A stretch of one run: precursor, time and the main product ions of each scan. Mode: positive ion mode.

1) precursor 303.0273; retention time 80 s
mz  height
106.854  0.026
162.993  0.030
172.979  0.028
190.004  0.060
190.988  0.328
200.973  0.110
218.983  1.000
233.010  0.367

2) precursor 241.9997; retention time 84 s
mz  height
134.998  0.115
153.009  0.116
162.993  0.286
172.978  0.022
190.988  1.000
200.973  0.020
218.983  0.919
231.969  0.023

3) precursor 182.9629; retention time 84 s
mz  height
98.977  0.027
105.003  0.032
112.966  0.035
116.988  0.092
117.945  0.045
134.998  0.648
135.956  0.027
144.983  0.066
153.009  0.301
162.993  1.000
165.896  0.022
181.004  0.031

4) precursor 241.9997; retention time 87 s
mz  height
84.959  0.021
134.999  0.106
153.009  0.127
162.993  0.282
190.988  1.000
218.983  0.913

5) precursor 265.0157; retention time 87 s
mz  height
134.998  0.106
144.983  0.025
153.009  0.041
162.993  0.175
172.978  0.108
190.988  0.743
200.973  0.178
218.983  1.000

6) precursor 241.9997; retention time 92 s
mz  height
84.960  0.030
134.999  0.113
153.009  0.117
162.994  0.283
172.979  0.023
190.989  1.000
200.973  0.022
218.983  0.915
231.969  0.020

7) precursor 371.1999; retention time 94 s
mz  height
82.910  0.057
137.068  0.055
179.090  0.349
196.868  0.744
197.100  0.265
212.842  0.196
213.952  0.058
219.082  0.087
235.057  0.210
251.135  0.120
269.146  1.000
270.128  0.073
294.142  0.085
311.167  0.175
328.944  0.207
336.348  0.063

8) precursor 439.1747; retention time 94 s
mz  height
117.863  0.055
196.868  0.606
212.842  1.000
219.082  0.126
235.057  0.093
312.972  0.083
328.946  0.428

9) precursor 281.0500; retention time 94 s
mz  height
122.213  0.035
173.507  0.203
196.868  0.203
212.842  1.000
275.620  0.033

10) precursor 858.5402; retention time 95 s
mz  height
122.924  0.043
184.046  0.039
212.842  0.492
213.168  0.037
214.840  0.204
310.069  0.036
354.773  0.359
356.772  0.071
370.747  1.000
372.745  0.082
386.721  0.237
438.734  0.146
454.709  0.096
456.297  0.040
514.675  0.069
530.655  0.079
532.650  0.090
536.992  0.035
690.557  0.060

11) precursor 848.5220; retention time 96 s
mz  height
122.924  0.079
196.870  0.071
212.842  1.000
214.840  0.211
251.028  0.075
338.798  0.049
354.773  0.400
370.747  0.403
386.723  0.056
397.385  0.048
512.679  0.867
521.989  0.051
528.579  0.044
528.652  0.992
544.628  0.137
728.244  0.058

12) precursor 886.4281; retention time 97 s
mz  height
142.151  0.026
196.868  0.039
212.842  1.000
214.839  0.181
367.871  0.027
370.693  0.028
370.748  0.723
386.722  0.365
544.628  0.729
560.603  0.096
718.506  0.072
880.002  0.032

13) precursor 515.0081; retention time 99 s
mz  height
191.945  0.041
192.998  0.558
208.972  1.000
210.970  0.040
212.851  0.195
326.987  0.037
344.998  0.534
346.996  0.066

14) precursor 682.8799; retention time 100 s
mz  height
192.998  0.359
208.972  1.000
210.970  0.030
230.954  0.036
344.998  0.338
347.034  0.025
363.007  0.059
384.989  0.042
400.964  0.021

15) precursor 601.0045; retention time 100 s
mz  height
177.024  0.037
192.998  1.000
194.996  0.043
208.972  0.970
210.970  0.155
230.954  0.024
344.998  0.064
346.996  0.069
347.035  0.058
363.008  0.032

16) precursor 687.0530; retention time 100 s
mz  height
177.024  0.040
191.945  0.025
192.998  0.917
194.997  0.024
208.972  1.000
210.970  0.198
344.998  0.059
346.996  0.037
347.034  0.065
363.008  0.035
384.990  0.021

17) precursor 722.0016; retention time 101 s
mz  height
191.946  0.022
192.998  0.063
193.943  0.022
208.972  0.895
209.975  0.063
210.970  1.000
211.974  0.026
212.845  0.052
212.969  0.142
222.988  0.063
224.987  0.021
344.998  0.020

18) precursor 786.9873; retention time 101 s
mz  height
191.946  0.022
192.998  0.269
194.996  0.022
208.972  1.000
209.976  0.038
210.970  0.109
222.988  0.048
345.000  0.025
363.009  0.076
378.982  0.021

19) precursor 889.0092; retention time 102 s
mz  height
98.094  0.020
192.998  0.202
207.014  0.072
208.972  1.000
222.988  0.126
378.983  0.022

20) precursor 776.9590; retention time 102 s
mz  height
192.997  0.269
208.972  1.000
210.971  0.063
222.989  0.071
348.810  0.071
363.004  0.065

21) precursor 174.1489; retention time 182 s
mz  height
93.057  0.515
118.066  0.052
174.148  1.000

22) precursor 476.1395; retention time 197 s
mz  height
173.499  0.111
173.518  0.161
184.726  0.036
228.086  1.000
327.323  0.043

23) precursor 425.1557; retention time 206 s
mz  height
160.075  1.000
202.086  0.129
261.951  0.059
398.117  0.076

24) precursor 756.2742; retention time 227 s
mz  height
149.059  0.054
167.070  0.271
181.085  0.375
211.073  0.060
211.096  1.000
427.477  0.031

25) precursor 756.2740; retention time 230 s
mz  height
149.059  0.046
167.070  0.257
181.085  0.365
211.096  1.000

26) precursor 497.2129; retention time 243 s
mz  height
81.530  0.035
137.265  0.042
146.060  0.062
173.513  0.167
188.070  1.000
205.096  0.119

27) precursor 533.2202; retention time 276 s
mz  height
214.049  0.036
443.187  0.054
473.199  0.088
533.220  1.000

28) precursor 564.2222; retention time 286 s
mz  height
123.023  0.040
160.005  0.053
161.995  0.042
198.021  1.000
252.069  0.134
270.079  0.490
384.160  0.052
390.256  0.041
402.169  0.090

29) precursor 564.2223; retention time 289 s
mz  height
115.086  0.024
116.071  0.035
133.097  0.045
160.006  0.045
198.022  1.000
198.043  0.029
226.091  0.021
252.069  0.150
270.079  0.476
294.092  0.024
384.157  0.042
402.169  0.056

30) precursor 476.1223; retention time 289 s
mz  height
85.890  0.029
87.022  0.030
97.082  0.035
149.005  0.100
174.856  0.028
192.996  0.106
200.852  0.035
209.026  1.000
273.705  0.031
318.861  0.032

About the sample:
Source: Sorghum bicolor
Mass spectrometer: Orbitrap Fusion
Method: HSS T3 reversed-phase LC, positive ESI, Orbitrap Fusion
Strain: accession PI56
Material: root
Title: Sorghum Root Metabolomics
